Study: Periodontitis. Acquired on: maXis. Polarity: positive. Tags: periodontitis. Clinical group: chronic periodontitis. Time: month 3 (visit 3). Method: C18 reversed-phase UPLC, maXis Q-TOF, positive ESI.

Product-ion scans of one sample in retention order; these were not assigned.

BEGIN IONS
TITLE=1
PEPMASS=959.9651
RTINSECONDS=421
815.2834 58
860.6251 55
866.4926 53
959.9628 999
END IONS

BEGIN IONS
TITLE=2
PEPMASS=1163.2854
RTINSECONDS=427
242.2843 999
243.2845 111
922.0052 114
923.0066 103
924.0056 47
END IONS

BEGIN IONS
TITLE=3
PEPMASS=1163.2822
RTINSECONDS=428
242.2837 999
243.2871 180
922.0104 370
923.0157 125
1046.9905 55
END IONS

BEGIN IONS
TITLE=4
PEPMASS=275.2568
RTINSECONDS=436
134.9400 162
198.9310 620
198.9547 114
214.9250 106
215.9230 125
216.9408 443
217.9353 113
234.9516 999
235.9503 230
236.9485 146
239.9576 95
252.9605 183
253.9655 102
267.9113 104
END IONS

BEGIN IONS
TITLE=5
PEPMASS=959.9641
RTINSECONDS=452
216.9940 64
407.9994 66
957.9955 45
959.9668 999
END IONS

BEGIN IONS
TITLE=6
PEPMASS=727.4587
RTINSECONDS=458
298.2000 48
500.3471 52
614.7528 63
616.3330 49
650.6891 37
727.4575 999
END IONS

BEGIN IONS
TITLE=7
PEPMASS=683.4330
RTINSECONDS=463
536.7472 27
549.3337 31
568.7312 20
570.1144 30
683.4337 999
END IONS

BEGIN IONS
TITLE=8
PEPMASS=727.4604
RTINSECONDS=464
87.0753 8
141.0784 10
156.0766 9
219.9068 10
369.6862 10
375.1896 10
458.2349 10
475.1915 12
612.3702 10
626.2322 9
641.3455 12
642.3506 14
709.3210 12
727.4600 999
END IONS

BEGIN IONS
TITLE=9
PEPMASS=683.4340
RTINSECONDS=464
142.0603 18
155.0641 18
331.1681 15
407.1522 20
489.2355 18
557.2950 19
576.7382 23
597.3228 65
597.7053 19
603.2314 18
609.1069 19
635.3023 26
673.2072 17
683.4332 999
END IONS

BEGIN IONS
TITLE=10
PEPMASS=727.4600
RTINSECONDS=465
141.8566 12
184.1059 15
254.1354 12
472.7324 13
490.4459 12
587.3268 13
688.6982 9
725.7037 8
727.4586 999
END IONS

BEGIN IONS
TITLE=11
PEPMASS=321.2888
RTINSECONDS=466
163.1222 111
166.9345 102
170.9643 82
180.9507 82
231.0141 78
262.9155 85
276.2695 85
279.2179 95
281.8873 91
290.8949 181
292.0371 83
298.9252 94
308.9054 164
321.2893 999
END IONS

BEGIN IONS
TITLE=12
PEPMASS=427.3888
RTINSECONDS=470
214.9132 53
261.9201 51
299.9025 69
324.3276 999
325.3291 401
326.3277 65
336.9205 48
360.8662 49
364.8651 60
366.8791 56
377.2032 44
385.1587 44
391.3499 44
427.3904 139
END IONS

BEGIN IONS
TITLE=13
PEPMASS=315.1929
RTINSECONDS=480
180.9508 135
212.1034 79
212.9209 94
213.8796 82
222.8867 70
229.9908 70
249.9044 149
258.9122 144
260.0152 73
261.9267 70
278.9078 71
288.8582 70
310.8842 80
315.1922 999
END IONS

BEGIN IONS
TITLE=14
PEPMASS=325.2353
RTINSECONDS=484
77.1117 56
95.0825 88
194.9122 94
245.8765 73
263.9034 84
278.9336 55
285.2793 118
286.2852 113
292.1358 62
292.2310 57
299.8973 83
304.0531 70
312.8755 60
325.2344 999
END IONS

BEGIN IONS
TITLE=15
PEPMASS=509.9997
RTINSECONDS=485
205.1266 97
338.8768 55
393.9764 75
397.1681 78
412.8481 97
420.8408 94
435.9297 89
442.9960 92
463.0411 92
466.9091 95
507.1589 82
507.3300 999
507.4047 58
508.3348 267
END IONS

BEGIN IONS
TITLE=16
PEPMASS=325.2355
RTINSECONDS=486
97.0982 57
197.0587 63
219.0672 65
224.0490 55
254.9146 66
256.0413 50
263.8997 101
281.8874 60
285.2756 82
295.0732 57
301.8965 50
322.7399 83
323.7206 53
325.2341 999
END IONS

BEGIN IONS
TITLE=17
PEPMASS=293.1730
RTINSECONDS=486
136.9313 53
154.9429 111
162.9351 55
181.0523 84
202.9443 51
216.9384 55
222.8866 55
222.9401 55
250.9279 57
262.1391 57
269.9157 88
277.0139 62
293.1731 999
END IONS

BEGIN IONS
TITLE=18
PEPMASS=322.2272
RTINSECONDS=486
72.9434 324
211.1958 296
215.9261 282
217.1259 278
233.9342 412
260.9114 351
261.7079 305
267.1596 398
269.9316 370
290.2185 282
291.9184 282
300.9103 389
310.8947 305
322.2247 999
END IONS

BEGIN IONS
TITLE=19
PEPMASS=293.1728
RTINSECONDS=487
136.9309 81
181.0431 55
184.9209 54
206.8821 54
228.9274 63
236.9124 60
239.9294 54
243.1111 54
252.9115 53
258.9037 81
262.9125 89
262.9899 62
269.9184 106
293.1729 999
END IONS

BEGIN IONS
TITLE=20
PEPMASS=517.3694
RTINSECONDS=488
385.1801 49
390.8821 75
402.8502 70
451.4980 65
456.7975 70
457.3076 73
461.3909 70
471.1429 72
479.1360 48
498.5009 137
507.4919 105
515.3365 57
517.3685 999
END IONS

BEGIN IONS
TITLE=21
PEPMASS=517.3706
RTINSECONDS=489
137.0427 97
170.0634 84
235.9707 88
339.3965 87
345.3317 87
402.9742 101
409.1294 90
425.2751 91
450.8427 107
498.4897 96
499.0117 84
503.0876 87
507.5062 110
517.3707 999
END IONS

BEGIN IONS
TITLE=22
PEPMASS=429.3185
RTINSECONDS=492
279.9277 75
288.8820 78
292.9217 86
297.9086 83
303.1917 116
309.8683 79
318.7884 77
346.8929 75
350.1526 85
362.8788 82
364.9179 114
379.8422 81
409.1747 79
429.3185 999
END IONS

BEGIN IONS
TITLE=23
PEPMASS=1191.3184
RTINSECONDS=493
270.3160 999
271.3197 250
272.3264 33
922.0096 260
923.0200 92
END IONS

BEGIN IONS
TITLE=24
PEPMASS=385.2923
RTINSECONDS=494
290.9170 103
291.8811 105
310.8878 96
318.9081 152
327.8818 86
329.9159 87
333.8503 89
336.9132 107
346.8987 117
349.1968 86
364.9104 132
368.8682 92
369.1514 113
385.2919 999
END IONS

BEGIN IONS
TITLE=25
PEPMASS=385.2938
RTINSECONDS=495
173.0798 51
177.9167 52
213.9233 53
232.9302 57
284.8502 51
290.9031 62
300.8916 125
314.2019 62
314.8868 68
318.8945 54
346.9031 56
364.9158 92
373.8815 58
385.2914 999
END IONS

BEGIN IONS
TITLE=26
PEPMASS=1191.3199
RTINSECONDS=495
270.3158 999
271.3182 261
272.3241 45
922.0101 267
923.0067 73
1004.6491 32
END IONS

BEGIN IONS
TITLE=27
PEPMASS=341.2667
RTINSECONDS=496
119.8811 66
164.9288 73
225.8625 66
233.8978 66
256.2004 66
262.1070 70
262.8319 80
269.9237 69
290.8932 68
292.2447 68
314.8768 74
331.2131 76
339.3941 70
341.2677 999
END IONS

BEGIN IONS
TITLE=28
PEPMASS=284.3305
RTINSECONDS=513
162.9249 53
198.9316 59
200.9397 54
232.9199 63
234.9512 125
248.9346 59
251.9091 95
259.9268 53
260.9131 150
261.9181 52
268.2924 67
269.9206 196
270.9145 53
284.3323 999
END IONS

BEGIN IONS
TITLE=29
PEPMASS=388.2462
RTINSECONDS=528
109.1080 90
111.1344 66
148.1158 100
158.0900 67
176.1137 94
263.8838 71
267.1632 96
276.1231 83
282.8772 100
292.8953 110
346.8871 84
354.9129 66
368.8760 70
388.2465 999
END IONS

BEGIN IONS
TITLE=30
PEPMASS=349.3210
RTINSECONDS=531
135.0894 91
136.0934 67
166.1236 64
194.8899 59
296.1022 59
297.9084 58
304.8997 62
306.3181 77
322.8890 66
324.0469 58
326.0688 56
329.8996 61
331.8844 73
349.3217 999
END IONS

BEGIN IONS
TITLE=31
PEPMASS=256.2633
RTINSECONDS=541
98.9727 55
102.0918 98
107.0859 58
131.0027 63
185.9055 99
194.9131 88
212.9166 68
214.9163 59
230.9358 95
232.9290 99
234.9371 140
235.9345 75
252.9521 77
256.2635 999
END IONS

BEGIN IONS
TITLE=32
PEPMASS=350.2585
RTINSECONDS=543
93.0725 28
112.0276 239
131.0024 180
149.0126 98
167.0251 33
223.0478 58
231.1431 196
295.1958 39
307.2586 29
313.2056 116
331.2191 91
332.2229 49
336.7523 34
350.2585 999
END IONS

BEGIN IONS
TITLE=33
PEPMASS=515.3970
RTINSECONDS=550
112.0281 272
131.0017 135
223.0501 324
231.1435 462
240.1486 107
295.1941 216
313.2062 275
331.2156 240
350.2588 999
350.7593 444
351.2598 113
387.2406 305
405.2559 84
515.3958 253
END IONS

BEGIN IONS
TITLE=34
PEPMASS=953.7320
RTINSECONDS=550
293.1798 203
295.1938 229
311.1926 150
313.2056 300
331.2156 363
332.2126 135
369.2339 240
370.2405 136
387.2370 160
623.4542 999
624.4561 464
625.4611 316
626.4673 145
953.7237 240
END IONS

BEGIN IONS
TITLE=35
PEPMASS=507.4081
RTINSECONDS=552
123.1245 117
207.0713 217
208.0710 120
313.1985 101
313.2747 185
342.2695 999
342.7697 610
343.2668 370
343.7744 167
371.2647 569
372.2674 162
389.2772 146
390.2800 139
507.4034 174
END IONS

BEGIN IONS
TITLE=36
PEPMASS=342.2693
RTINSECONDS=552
114.0082 86
133.0370 80
207.0726 245
208.0678 167
209.0723 110
223.1537 209
239.2423 122
261.7463 83
297.2335 105
313.2748 84
333.2090 103
333.2635 170
340.3958 87
342.2701 999
END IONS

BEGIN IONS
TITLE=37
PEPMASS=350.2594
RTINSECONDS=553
112.0287 41
131.0015 69
149.0120 32
167.0234 16
223.0490 58
231.1433 48
240.1468 15
295.1953 65
296.1972 16
313.2052 90
314.2099 27
331.2156 108
332.2155 20
350.2596 999
END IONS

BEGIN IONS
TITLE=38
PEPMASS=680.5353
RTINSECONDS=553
231.1433 62
350.2596 419
350.7607 181
351.2603 36
353.2685 999
354.2697 162
515.3977 301
515.8990 218
516.3989 66
END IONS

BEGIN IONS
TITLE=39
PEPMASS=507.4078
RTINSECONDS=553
207.0720 185
239.2451 173
311.2207 126
313.2728 110
331.2127 135
342.2672 999
342.7722 694
343.2730 742
343.7713 105
371.2635 431
372.2649 227
373.2656 216
389.2724 130
507.4071 121
END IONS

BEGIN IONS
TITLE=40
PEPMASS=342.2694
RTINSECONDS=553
105.0398 102
115.0233 110
207.0730 313
209.0816 62
223.1553 147
224.1530 138
270.0901 147
281.2276 102
297.2375 66
313.2725 99
319.0860 76
319.6905 84
333.2429 59
342.2678 999
END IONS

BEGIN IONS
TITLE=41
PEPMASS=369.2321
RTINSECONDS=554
112.0282 63
131.0013 103
149.0114 45
223.0509 90
295.1948 91
313.2043 105
331.2148 144
350.2583 999
350.7582 421
351.2616 160
351.7610 32
END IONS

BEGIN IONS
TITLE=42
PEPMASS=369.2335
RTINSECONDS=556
112.0280 101
131.0013 77
149.0104 43
223.0477 130
231.1430 52
295.1947 125
313.2041 150
314.2025 34
331.2161 108
332.2162 43
350.2578 999
350.7593 538
351.2596 130
352.2500 37
END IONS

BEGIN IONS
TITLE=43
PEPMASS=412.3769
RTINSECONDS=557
162.1114 205
295.1952 513
296.1959 138
313.2052 999
314.2061 143
326.2163 88
331.2154 533
332.2209 140
349.2270 176
369.2297 336
369.7415 126
387.2344 250
403.1852 90
412.3773 690
END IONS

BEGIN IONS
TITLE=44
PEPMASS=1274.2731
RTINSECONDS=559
353.0832 95
353.2662 999
354.2698 303
355.2656 54
943.9903 255
END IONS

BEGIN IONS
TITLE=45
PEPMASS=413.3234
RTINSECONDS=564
149.0125 133
162.1110 243
295.1960 325
310.8384 101
313.2054 431
315.2058 114
317.1992 118
331.2155 364
337.2126 126
353.2638 106
354.8758 100
370.8686 97
380.7415 100
413.3236 999
END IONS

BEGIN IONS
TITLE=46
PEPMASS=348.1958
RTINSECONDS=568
110.9773 76
174.1154 51
179.9543 51
203.1248 54
219.1736 415
220.1835 97
221.1442 54
250.9498 57
277.0369 54
314.0656 61
317.1415 259
323.0525 53
335.1497 152
348.1964 999
END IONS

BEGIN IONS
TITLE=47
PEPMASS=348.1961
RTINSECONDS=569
193.0361 99
203.1436 108
204.1464 73
219.1751 632
220.1830 58
232.9525 52
238.1134 54
307.2611 75
312.2423 51
317.1406 214
318.1446 65
335.1525 390
336.1542 79
348.1956 999
END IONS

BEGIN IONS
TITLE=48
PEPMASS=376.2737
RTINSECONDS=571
133.1041 233
273.1183 222
300.8536 298
307.0945 214
321.2088 450
321.3923 254
333.8935 229
336.8763 251
339.2230 418
349.2224 222
352.1794 251
357.2642 269
359.8792 309
376.2733 999
END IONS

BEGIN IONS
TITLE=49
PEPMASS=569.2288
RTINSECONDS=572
368.8721 48
458.0985 80
464.1969 80
470.1877 54
502.8199 53
522.7922 64
523.2775 74
525.2095 96
569.2291 999
END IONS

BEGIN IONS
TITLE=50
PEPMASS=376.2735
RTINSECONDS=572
131.0010 424
223.0480 241
242.9310 392
244.1510 220
270.7310 335
313.2096 324
321.2125 502
331.2172 445
336.1759 330
339.2241 555
352.9283 256
353.8796 298
358.2334 251
376.2684 999
END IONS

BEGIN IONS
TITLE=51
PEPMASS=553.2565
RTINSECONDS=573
140.9627 7
172.1130 7
209.0414 7
285.0648 7
285.1037 17
376.2672 8
377.7286 8
405.1851 10
419.1805 77
420.1875 30
421.1935 12
504.0285 7
535.8166 8
553.2555 999
END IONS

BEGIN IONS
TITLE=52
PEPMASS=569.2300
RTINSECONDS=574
196.0605 42
379.2878 44
389.8720 45
469.1888 31
494.8330 39
521.2234 41
525.2100 51
538.9191 46
569.2303 999
END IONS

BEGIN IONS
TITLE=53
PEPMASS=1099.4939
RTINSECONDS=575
569.2318 999
570.2325 385
571.2314 170
572.2322 35
END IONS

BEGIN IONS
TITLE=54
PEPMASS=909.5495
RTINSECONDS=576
552.5827 75
553.2543 999
554.2593 302
555.2774 129
END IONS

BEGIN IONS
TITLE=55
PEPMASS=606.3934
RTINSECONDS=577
186.9193 73
221.1444 74
432.9123 76
458.3119 80
466.2778 74
490.8427 75
559.1421 78
603.4420 105
606.3928 999
END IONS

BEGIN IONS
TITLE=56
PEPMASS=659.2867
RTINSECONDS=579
131.1542 33
177.1506 41
267.1247 27
391.1662 32
392.1683 45
408.1719 33
460.8069 23
577.7244 33
614.7582 33
626.7668 26
652.8754 33
659.2866 999
END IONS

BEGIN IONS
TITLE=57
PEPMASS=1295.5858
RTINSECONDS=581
659.2853 999
660.2878 410
661.2899 81
977.9332 45
978.4471 40
1295.5873 139
END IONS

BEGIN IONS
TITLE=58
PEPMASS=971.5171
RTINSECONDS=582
335.2193 683
336.2209 122
337.0305 51
337.2225 55
339.2860 106
525.1803 60
581.2352 42
582.2412 41
637.3068 73
659.2849 999
659.7915 75
660.2891 351
661.3006 91
931.4951 46
END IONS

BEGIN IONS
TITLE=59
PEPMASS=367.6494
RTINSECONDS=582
112.0314 692
130.9982 900
147.1172 670
202.0081 714
327.2141 890
337.0843 692
345.2302 879
345.2724 802
345.7518 955
350.2775 769
354.2911 670
355.2526 725
365.1501 999
365.2801 846
END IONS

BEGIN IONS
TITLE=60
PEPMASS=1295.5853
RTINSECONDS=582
659.2875 999
659.7787 30
660.2883 454
661.2890 99
677.2812 31
678.2853 30
977.4507 39
1295.5869 203
END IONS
